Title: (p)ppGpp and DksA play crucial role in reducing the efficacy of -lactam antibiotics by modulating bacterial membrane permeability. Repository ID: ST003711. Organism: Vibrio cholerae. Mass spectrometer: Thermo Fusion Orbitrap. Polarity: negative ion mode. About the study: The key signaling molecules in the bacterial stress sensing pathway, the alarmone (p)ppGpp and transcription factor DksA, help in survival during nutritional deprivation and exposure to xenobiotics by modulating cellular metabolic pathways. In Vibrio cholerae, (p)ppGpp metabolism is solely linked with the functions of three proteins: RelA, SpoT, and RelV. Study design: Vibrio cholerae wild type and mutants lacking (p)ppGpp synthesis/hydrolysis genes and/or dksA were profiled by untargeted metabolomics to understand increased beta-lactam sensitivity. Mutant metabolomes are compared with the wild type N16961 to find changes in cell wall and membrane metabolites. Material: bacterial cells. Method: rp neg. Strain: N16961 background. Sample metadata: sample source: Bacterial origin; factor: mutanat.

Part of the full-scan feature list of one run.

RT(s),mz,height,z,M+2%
3,104.9279,3.2e4,-,-
3,205.9233,2.8e4,-,-
3,388.8409,1.3e4,-,-
5,417.8547,1.7e4,-,-
7,212.8847,2.1e4,-,-
7,471.8370,4.2e3,-,-
7,360.8818,3.9e3,-,-
8,540.8212,1.3e4,-,-
8,557.8115,4.8e3,-,-
8,196.9430,4.6e3,-,-
10,488.8077,5.4e3,-,-
10,608.8088,5.3e3,-,-
10,407.8263,4.6e3,-,-
10,327.9070,4.5e3,-,-
10,185.9474,3.9e3,-,-
10,158.8466,3.0e3,-,-
12,76.0119,6.6e3,-,-
12,179.9811,6.5e3,-,-
12,176.9980,5.2e3,-,-
12,216.8841,4.6e3,-,-
12,115.0147,4.4e3,-,-
12,491.8243,3.6e3,-,-
14,342.8774,4.9e3,-,-
14,382.5505,4.5e3,-,-
14,678.0958,4.3e3,-,-
15,164.8360,1.4e4,-,-
15,147.9628,6.0e3,-,-
15,171.1026,4.3e3,-,-
15,143.1076,3.6e3,-,-
15,186.9057,2.8e3,-,-
17,384.8625,5.7e3,-,-
17,137.0355,4.5e3,-,-
17,234.7615,4.2e3,-,-
17,412.8525,4.1e3,-,-
17,542.8222,3.8e3,-,-
17,90.7729,3.2e3,-,-
17,124.0402,3.0e3,-,-
19,201.1132,3.4e3,-,-
19,410.8649,2.8e3,-,-
19,158.0458,2.8e3,-,-
19,244.9856,2.7e3,-,-
21,136.8630,3.4e4,-,-
21,443.8310,7.8e3,-,-
21,462.8786,5.1e3,-,-
21,193.0354,4.5e3,-,-
21,401.8526,4.0e3,-,-
21,142.9750,4.0e3,-,-
21,168.9489,3.8e3,-,-
21,98.9066,3.4e3,-,-
21,617.2241,2.9e3,-,-
23,91.0141,1.3e4,-,-
23,136.8617,1.0e4,-,-
23,230.7665,8.4e3,-,-
23,232.7641,5.8e3,-,-
24,260.9165,2.5e4,-,-
24,182.9193,1.2e4,-,-
24,152.9253,7.5e3,-,-
24,138.8600,7.0e3,-,-
24,184.9158,6.5e3,-,-
24,196.9439,5.8e3,-,-
24,523.7748,4.3e3,-,-
24,130.9923,4.1e3,-,-
24,138.8899,3.5e3,-,-
24,179.0350,3.1e3,-,-
26,148.9187,3.8e4,-,-
26,209.9191,2.6e4,-,-
26,309.8565,2.4e4,-,-
26,228.9047,1.8e4,-,-
26,221.9469,1.3e4,-,-
26,353.8961,9.6e3,-,-
26,307.8907,8.6e3,-,-
26,302.8991,6.5e3,-,-
26,213.8831,6.2e3,-,-
26,201.9061,5.8e3,-,-
26,162.8933,5.7e3,-,-
26,135.0311,5.4e3,-,-
26,342.8550,4.8e3,-,-
26,337.9167,4.6e3,-,-
26,163.8820,4.5e3,-,-
26,232.8588,4.5e3,-,-
26,141.0556,4.2e3,-,-
26,108.9354,4.1e3,-,-
26,246.8644,3.8e3,-,-
26,325.9013,3.5e3,-,-
26,294.8308,3.3e3,-,-
28,233.9308,3.0e4,-,-
28,348.8594,2.5e4,-,-
28,118.9267,2.1e4,-,-
28,163.9413,1.8e4,-,-
28,224.9214,1.8e4,-,-
28,335.8912,1.6e4,-,-
28,320.8645,1.4e4,-,-
28,267.8481,1.3e4,-,-
28,257.8193,1.3e4,-,-
28,255.8222,1.2e4,-,-
28,216.8804,1.2e4,-,-
28,375.8781,1.1e4,-,-
28,416.8469,1.0e4,-,-
28,211.9145,1.0e4,-,-
28,257.8567,1.0e4,-,-
28,256.8933,9.3e3,-,-
28,377.8440,8.7e3,-,-
28,121.9439,7.2e3,-,-
28,101.9408,7.2e3,-,-
28,326.8467,6.7e3,-,-
28,311.8520,6.6e3,-,-
28,292.9090,5.8e3,-,-
28,340.8599,5.4e3,-,-
28,103.0035,5.2e3,-,-
28,274.8590,4.9e3,-,-
28,237.9078,4.6e3,-,-
28,304.8695,4.5e3,-,-
28,160.8926,4.4e3,-,-
28,156.8948,4.4e3,-,-
28,387.8338,4.3e3,-,-
28,279.8569,3.7e3,-,-
28,241.8826,3.0e3,-,-
30,114.9339,3.3e4,-,-
30,217.8656,2.8e4,-,-
30,229.8743,2.4e4,-,-
30,257.9137,2.3e4,-,-
30,209.9490,2.2e4,-,-
30,219.8454,2.1e4,-,-
30,275.8798,2.1e4,-,-
30,207.8368,1.8e4,-,-
30,221.8425,1.5e4,-,-
30,205.9359,1.4e4,-,-
30,134.8945,1.3e4,-,-
30,125.8730,1.2e4,-,-
30,236.9266,1.2e4,-,-
30,261.8511,1.2e4,-,-
30,325.8624,1.1e4,-,-
30,143.9353,8.9e3,-,-
30,208.9317,5.8e3,-,-
30,189.8706,5.3e3,-,-
30,366.8700,4.8e3,-,-
30,320.9035,4.8e3,-,-
31,322.8869,3.6e4,-,-
31,306.9390,3.1e4,-,-
31,197.9024,2.6e4,-,-
31,291.8838,2.4e4,-,-
31,135.9019,2.0e4,-,-
31,405.8642,1.8e4,-,-
31,333.8948,1.4e4,-,-
31,90.9926,1.3e4,-,-
31,324.8824,1.3e4,-,-
31,199.8994,9.5e3,-,-
31,163.8974,8.9e3,-,-
31,292.8965,8.2e3,-,-
31,187.8735,8.0e3,-,-
31,127.8700,7.2e3,-,-
33,303.9137,3.4e4,-,-
33,433.8715,1.3e4,-,-
33,330.8994,7.3e3,-,-
42,323.9633,3.1e4,-,-
42,98.9737,2.2e4,-,-
46,225.0617,2.9e4,-,-
46,196.8949,2.1e4,-,-
46,162.8422,1.8e4,-,-
46,205.0831,1.7e4,-,-
46,344.0754,1.4e4,-,-
47,459.0452,3.6e4,-,-
47,628.0567,3.4e4,1,-
47,187.0193,3.3e4,-,-
47,184.9857,3.2e4,-,-
47,465.9731,3.2e4,-,-
47,207.0510,8.6e3,-,-
49,161.8498,3.8e4,-,-
49,163.8469,3.7e4,-,-
49,445.0733,3.7e4,-,-
49,342.0598,3.2e4,-,-
49,827.2686,3.1e4,-,-
49,125.8730,3.0e4,-,-
49,131.0349,2.5e4,-,-
49,274.1047,2.2e4,-,-
49,420.0218,2.2e4,-,-
49,166.9751,1.8e4,-,-
49,343.9950,1.8e4,-,-
49,142.0508,1.7e4,-,-
49,203.8443,1.6e4,-,-
49,351.9976,1.3e4,-,-
49,177.8447,1.1e4,-,-
49,193.0354,1.0e4,-,-
49,231.8634,1.0e4,-,-
49,211.8310,8.7e3,-,-
49,279.7674,8.5e3,-,-
51,217.0831,3.8e4,-,-
51,224.8270,3.7e4,-,-
51,222.8299,3.5e4,-,-
51,243.0277,2.7e4,-,-
51,135.9018,2.5e4,-,-
51,199.0013,2.3e4,-,-
51,482.1870,2.3e4,-,-
51,227.8944,2.2e4,-,-
51,127.8701,2.1e4,-,-
51,142.9983,1.9e4,-,-
51,380.9874,1.5e4,-,-
51,588.0754,1.5e4,-,-
51,165.8439,1.3e4,-,-
51,226.8241,1.3e4,-,-
51,170.8708,1.2e4,-,-
51,658.9863,1.1e4,-,-
51,136.9097,1.1e4,-,-
51,687.1075,9.9e3,-,-
51,137.8989,9.8e3,-,-
51,277.7702,8.7e3,-,-
51,234.8558,8.1e3,-,-
51,124.8944,7.9e3,-,-
51,198.9860,7.4e3,-,-
51,91.0128,6.5e3,-,-
51,159.8599,6.2e3,-,-
53,799.2369,3.6e4,-,-
53,191.0197,3.6e4,-,-
53,122.8941,1.9e4,-,-
53,222.8114,1.6e4,-,-
53,130.9440,1.2e4,-,-
53,196.9439,9.5e3,-,-
53,182.9000,8.6e3,-,-
53,689.1233,7.3e3,-,-
53,315.8515,6.5e3,-,-
54,261.8733,3.9e4,-,-
54,222.9102,3.8e4,-,-
54,93.0077,3.4e4,-,-
54,393.0442,3.3e4,-,-
54,456.0662,2.9e4,-,-
54,224.9107,2.8e4,-,-
54,177.9126,2.7e4,-,-
54,255.8839,2.7e4,-,-
54,230.9912,2.2e4,-,-
54,132.9950,2.1e4,-,-
54,304.9919,1.8e4,-,-
54,132.9992,1.3e4,-,-
54,258.8192,1.3e4,-,-
54,368.9997,1.1e4,-,-
54,144.9597,1.0e4,-,-
54,312.9761,1.0e4,-,-
54,373.9955,9.7e3,-,-
54,302.0494,9.4e3,-,-
54,214.9519,8.2e3,-,-
54,258.8796,7.2e3,-,-
54,303.0125,6.7e3,-,-
54,136.8624,6.2e3,-,-
54,222.9030,6.1e3,-,-
54,154.9960,5.8e3,-,-
54,124.8910,5.8e3,-,-
54,399.8882,4.8e3,-,-
54,104.9279,3.8e3,-,-
56,272.9322,1.8e4,-,-
56,445.0215,1.7e4,-,-
56,251.0774,1.5e4,-,-
56,224.9073,1.2e4,-,-
56,256.8221,1.1e4,-,-
56,261.8134,9.5e3,-,-
56,342.9374,8.6e3,-,-
56,291.8607,6.4e3,-,-
56,133.0300,6.3e3,-,-
56,439.9062,6.2e3,-,-
56,148.9496,5.9e3,-,-
56,289.8903,5.5e3,-,-
58,310.9999,3.4e4,-,-
58,341.9294,3.0e4,-,-
58,202.9778,2.8e4,-,-
58,331.9479,2.6e4,-,-
58,290.9941,2.3e4,-,-
58,215.9368,1.8e4,-,-
58,227.9368,1.8e4,-,-
58,103.9201,1.5e4,-,-
58,273.9424,1.5e4,-,-
58,248.9218,1.4e4,-,-
58,236.9349,1.3e4,-,-
58,283.9028,1.1e4,-,-
58,320.9554,1.1e4,-,-
58,174.9828,1.1e4,-,-
58,475.9511,1.1e4,-,-
58,408.9767,1.0e4,-,-
58,494.9925,9.6e3,-,-
58,170.9390,8.9e3,-,-
58,332.9824,8.8e3,-,-
58,91.0117,8.6e3,-,-
58,344.9375,7.6e3,-,-
58,355.9241,7.4e3,-,-
58,304.9829,7.1e3,-,-
58,284.9543,6.8e3,-,-
58,238.9578,6.5e3,-,-
58,270.9654,6.0e3,-,-
58,249.9294,5.9e3,-,-
58,176.9785,4.4e3,-,-
60,234.9396,2.9e4,-,-
60,216.9667,2.7e4,-,-
60,72.9929,2.0e4,-,-
60,281.9138,1.7e4,-,-
60,479.0325,1.3e4,-,-
60,255.9289,1.3e4,-,-
60,340.9931,1.2e4,-,-
60,322.9556,1.1e4,-,-
60,239.9739,9.6e3,-,-
60,300.9267,8.7e3,-,-
60,497.9331,7.9e3,-,-
60,252.9604,7.7e3,-,-
60,525.9219,5.0e3,-,-
60,168.8362,4.6e3,-,-
61,391.0163,2.0e4,-,-
61,299.9191,1.9e4,-,-
61,827.2679,1.8e4,-,-
61,391.9005,1.6e4,-,-
61,345.0107,6.8e3,-,-
61,367.9064,5.5e3,-,-
61,260.8163,5.1e3,-,-
61,192.0336,4.5e3,-,-
61,175.9594,4.0e3,-,-
63,68.9956,2.1e4,-,-
63,482.1871,1.8e4,-,-
63,297.0706,1.8e4,-,-
63,189.9315,1.3e4,-,-
63,253.8269,1.2e4,-,-
63,278.8286,6.1e3,-,-
65,116.0351,3.7e4,-,-
65,119.9468,3.7e4,-,-
65,482.1024,3.3e4,-,-
65,260.9943,2.4e4,-,-
65,267.0964,2.4e4,-,-
65,180.8996,2.0e4,-,-
65,241.8922,1.9e4,-,-
65,136.8629,1.1e4,-,-
65,199.8994,1.0e4,-,-
65,262.0021,9.4e3,-,-
65,320.8644,9.3e3,-,-
65,155.8740,8.7e3,-,-
65,148.9389,7.2e3,-,-
65,102.9333,7.0e3,-,-
65,297.8273,3.5e3,-,-
65,334.8803,3.3e3,-,-
67,146.0821,3.1e4,-,-
67,242.0784,3.0e4,-,-
67,197.9024,2.9e4,-,-
67,306.0499,2.9e4,-,-
67,288.0839,1.8e4,-,-
67,536.8230,1.7e4,-,-
67,98.9557,1.1e4,-,-
67,362.8755,1.1e4,-,-
67,306.9998,9.3e3,-,-
67,245.0781,8.9e3,-,-
67,554.8335,8.2e3,-,-
67,182.8967,8.0e3,-,-
67,170.8332,7.6e3,-,-
67,264.0025,7.5e3,-,-
67,232.9446,5.9e3,-,-
67,153.0305,4.8e3,-,-
67,211.9145,4.7e3,-,-
67,437.9062,4.5e3,-,-
67,257.8567,4.1e3,-,-
67,576.8156,3.9e3,-,-
67,211.9179,3.2e3,-,-
69,187.0724,3.7e4,-,-
69,194.9243,2.1e4,-,-
69,221.9469,2.0e4,-,-
69,291.0836,1.5e4,-,-
69,165.0226,9.7e3,-,-
69,91.2348,9.6e3,-,-
69,404.0148,9.5e3,-,-
69,219.0512,9.2e3,-,-
69,90.7730,8.8e3,-,-
69,371.0921,7.6e3,-,-
69,311.0500,7.0e3,-,-
69,278.0551,6.9e3,-,-
69,181.9472,5.7e3,-,-
69,306.0581,5.6e3,-,-
69,177.9569,3.6e3,-,-
69,138.9067,3.0e3,-,-
70,186.0188,3.5e4,-,-
70,286.0172,3.3e4,-,-
70,269.0757,2.1e4,-,-
70,439.0965,2.1e4,-,-
70,151.0390,2.1e4,-,-
70,347.0530,1.9e4,-,-
70,347.0400,1.9e4,-,-
70,444.9731,1.6e4,1,-
70,294.9648,1.5e4,-,-
70,384.0329,1.4e4,-,-
70,208.0008,1.3e4,-,-
70,261.8512,1.3e4,-,-
70,431.0337,9.0e3,-,-
70,102.9486,9.0e3,-,-
70,219.8627,8.9e3,-,-
70,294.0833,8.6e3,-,-
70,184.9159,7.9e3,-,-
70,444.0329,7.1e3,-,-
70,482.0309,6.3e3,-,-
70,362.9522,6.1e3,-,-
70,408.9577,6.0e3,-,-
70,342.8249,4.5e3,-,-
70,320.8865,3.4e3,-,-
70,171.1026,3.4e3,-,-
72,257.0435,3.2e4,-,-
72,149.0454,1.6e4,-,-
72,340.9703,1.3e4,-,-
72,143.0349,1.2e4,-,-
72,132.9233,1.2e4,-,-
72,145.9416,8.4e3,-,-
72,284.0626,7.5e3,-,-
